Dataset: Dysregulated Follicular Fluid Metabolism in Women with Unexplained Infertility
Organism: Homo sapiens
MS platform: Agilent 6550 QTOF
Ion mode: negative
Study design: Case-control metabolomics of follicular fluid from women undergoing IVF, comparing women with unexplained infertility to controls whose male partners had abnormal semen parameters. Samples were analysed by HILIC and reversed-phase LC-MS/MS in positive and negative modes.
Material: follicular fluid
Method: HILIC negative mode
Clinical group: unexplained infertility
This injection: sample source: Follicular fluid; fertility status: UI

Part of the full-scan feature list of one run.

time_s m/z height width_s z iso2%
435 789.0048 4.5e2 27 - -
437 402.1379 1.0e3 21 - -
437 433.1657 8.5e2 145 - -
437 618.0674 6.6e2 185 - -
437 323.0175 5.8e2 59 - -
437 112.9820 5.8e2 55 - -
437 843.0195 4.9e2 35 - -
437 989.0292 4.9e2 35 - -
437 987.0314 4.7e2 58 - -
440 167.8327 1.5e3 158 - -
440 187.9383 1.3e3 88 - -
440 297.1477 1.2e3 239 - -
440 270.0361 1.0e3 147 - -
440 337.1999 8.8e2 190 - -
440 451.5703 7.3e2 24 - -
440 134.0172 6.1e2 37 - -
440 149.9912 5.3e2 32 - -
440 299.0263 5.2e2 22 - -
440 789.0294 5.1e2 16 - -
440 666.0423 4.9e2 43 - -
442 131.0435 1.2e3 14 - -
442 331.0691 9.0e2 24 - -
442 897.0246 4.9e2 27 - -
442 791.0313 4.8e2 28 - -
442 881.0066 4.3e2 27 - -
446 587.2971 8.3e2 171 - -
446 817.0402 5.9e2 30 - -
446 901.0493 5.1e2 24 - -
446 759.0194 4.9e2 22 - -
446 855.0365 4.8e2 13 - -
448 344.0350 8.2e2 117 - -
448 281.0592 6.4e2 25 - -
448 903.0345 6.0e2 46 - -
448 412.1101 6.0e2 30 - -
448 371.0210 5.8e2 59 - -
448 915.0303 5.2e2 62 - -
448 815.0295 5.1e2 62 - -
448 771.0251 5.0e2 19 - -
448 715.0195 4.3e2 15 - -
451 171.0155 1.3e3 267 - -
451 726.0884 1.1e3 220 1 -
451 391.0967 8.5e2 59 - -
451 225.0015 6.6e2 40 - -
451 853.0272 5.7e2 64 - -
451 979.0303 5.5e2 46 - -
451 154.9943 5.2e2 24 - -
451 823.0303 4.2e2 28 - -
454 473.0653 1.1e3 83 - -
454 436.0671 9.6e2 64 - -
454 518.0564 8.0e2 40 - -
454 255.0143 6.7e2 116 - -
454 151.0222 5.4e2 27 - -
454 961.0307 5.1e2 27 - -
454 975.0377 4.8e2 52 - -
454 921.0336 4.5e2 22 - -
457 306.0545 6.7e2 45 - -
457 252.0098 6.3e2 45 - -
457 669.4472 5.2e2 90 - -
459 298.0291 1.6e3 258 - -
459 223.0502 9.7e2 13 - -
459 400.9975 8.4e2 49 - -
459 833.0279 5.6e2 41 - -
459 488.1603 5.4e2 71 - -
459 935.0369 5.2e2 25 - -
459 973.0387 4.4e2 30 - -
459 969.0410 4.2e2 16 - -
462 364.0896 1.2e3 16 - -
462 573.2713 7.0e2 31 - -
462 267.1410 6.4e2 104 - -
462 314.0247 5.6e2 93 - -
462 957.0358 4.9e2 37 - -
464 334.1332 5.5e2 23 - -
464 608.0244 4.9e2 21 - -
467 419.1190 7.8e2 102 - -
467 431.0829 6.0e2 22 - -
467 959.0223 4.6e2 48 - -
470 152.0318 1.7e3 253 - -
470 249.9701 9.9e2 197 - -
470 873.0214 5.6e2 36 - -
470 821.0145 5.3e2 19 - -
470 503.0711 4.8e2 36 - -
470 875.0334 4.6e2 25 - -
473 402.1352 9.9e2 62 - -
473 356.9909 8.9e2 91 - -
473 256.0556 8.0e2 128 - -
473 177.9065 7.1e2 145 - -
473 636.0426 5.3e2 20 - -
473 173.0947 5.2e2 15 - -
473 919.0359 5.0e2 43 - -
473 931.0433 4.8e2 23 - -
473 843.0328 4.7e2 24 - -
476 361.0926 9.5e2 47 - -
476 399.9988 8.6e2 64 - -
476 425.0822 7.9e2 55 - -
476 525.0583 7.4e2 73 - -
476 180.0261 6.8e2 33 - -
476 869.0261 6.2e2 19 - -
476 150.8852 6.0e2 38 - -
476 572.0616 5.4e2 39 - -
476 318.0893 5.3e2 30 - -
476 460.1625 4.8e2 23 - -
476 917.0407 4.2e2 19 - -
476 917.0011 4.2e2 28 - -
479 539.1300 1.4e3 20 - -
479 711.0968 1.0e3 242 - -
479 370.1140 7.3e2 67 - -
479 502.2035 7.3e2 35 - -
479 163.0183 7.1e2 40 - -
479 277.0457 7.1e2 88 - -
479 158.9759 5.6e2 24 - -
479 787.0175 5.3e2 56 - -
479 222.9896 4.6e2 27 - -
481 218.0986 1.5e3 21 - -
481 281.0589 8.5e2 23 - -
481 241.1040 8.0e2 169 - -
481 443.0902 7.1e2 121 - -
481 305.0318 6.3e2 34 - -
481 442.0628 6.2e2 21 - -
481 307.1104 5.9e2 20 - -
481 953.0441 5.7e2 51 - -
481 813.0318 4.8e2 21 - -
484 469.2134 1.2e3 161 - -
484 347.1266 7.0e2 20 - -
484 471.2100 6.4e2 41 - -
484 432.1289 5.9e2 29 - -
484 859.0269 5.1e2 28 - -
484 343.1032 4.4e2 24 - -
487 186.0732 1.5e3 83 - -
487 335.1235 8.3e2 53 - -
487 154.8659 5.8e2 47 - -
487 415.0472 5.8e2 28 - -
487 572.0679 5.8e2 33 - -
487 165.0357 4.6e2 20 - -
491 724.0729 7.4e2 144 - -
491 515.2764 7.2e2 24 - -
491 411.0662 6.1e2 48 - -
491 494.5655 5.8e2 44 - -
491 358.0076 5.0e2 45 - -
493 842.1286 1.3e3 297 - -
493 464.2940 9.1e2 28 - -
493 216.0933 8.1e2 17 - -
493 312.1663 7.4e2 226 - -
493 332.9104 7.2e2 82 - -
493 309.0456 6.8e2 31 - -
493 470.2158 5.0e2 46 - -
497 126.0248 1.0e3 245 - -
497 421.1476 8.5e2 243 - -
497 502.0668 6.6e2 33 - -
497 295.0272 6.4e2 49 - -
497 306.0533 6.4e2 40 - -
497 480.0631 6.3e2 28 - -
497 351.0883 6.2e2 58 - -
497 188.0527 5.9e2 30 - -
497 437.0665 5.7e2 20 - -
497 465.2979 5.4e2 31 - -
497 221.8981 4.9e2 29 - -
497 943.0225 4.7e2 20 - -
497 450.5649 4.3e2 22 - -
501 342.0201 1.7e3 188 1 -
501 283.0336 6.5e2 37 - -
501 755.1306 6.5e2 261 - -
501 360.0993 6.5e2 49 - -
501 187.0706 6.3e2 40 - -
501 360.2333 5.9e2 36 - -
501 475.1734 5.2e2 85 - -
501 196.8078 4.6e2 30 - -
503 350.1167 8.4e2 198 - -
503 442.0716 6.7e2 30 - -
503 268.0771 5.5e2 23 - -
507 801.1270 1.4e3 284 - -
507 217.8454 9.1e2 133 - -
507 283.0395 6.7e2 17 - -
507 871.0224 4.7e2 44 - -
507 112.9828 4.7e2 46 - -
507 276.9725 4.6e2 20 - -
507 627.5516 4.3e2 16 - -
510 220.8408 1.1e3 147 - -
510 431.1190 8.3e2 122 - -
510 187.0940 8.3e2 52 - -
510 256.8178 8.1e2 98 - -
510 428.1193 6.0e2 33 - -
510 134.0187 5.3e2 27 - -
510 849.0265 3.7e2 40 - -
514 223.8349 1.7e3 144 - -
514 184.8722 1.5e3 168 - -
514 181.0473 1.1e3 40 - -
514 258.8153 8.6e2 91 - -
514 494.0510 7.4e2 32 - -
514 450.0615 7.3e2 66 - -
514 473.2748 6.8e2 101 - -
514 263.1013 5.4e2 48 - -
514 121.0260 5.2e2 44 - -
517 401.0723 1.0e3 94 - -
517 431.1118 9.0e2 81 - -
517 397.1625 7.6e2 30 - -
517 961.0453 4.8e2 20 - -
520 494.5646 6.6e2 74 - -
520 126.9013 6.3e2 137 - -
520 340.1959 4.9e2 20 - -
520 957.0321 3.9e2 17 - -
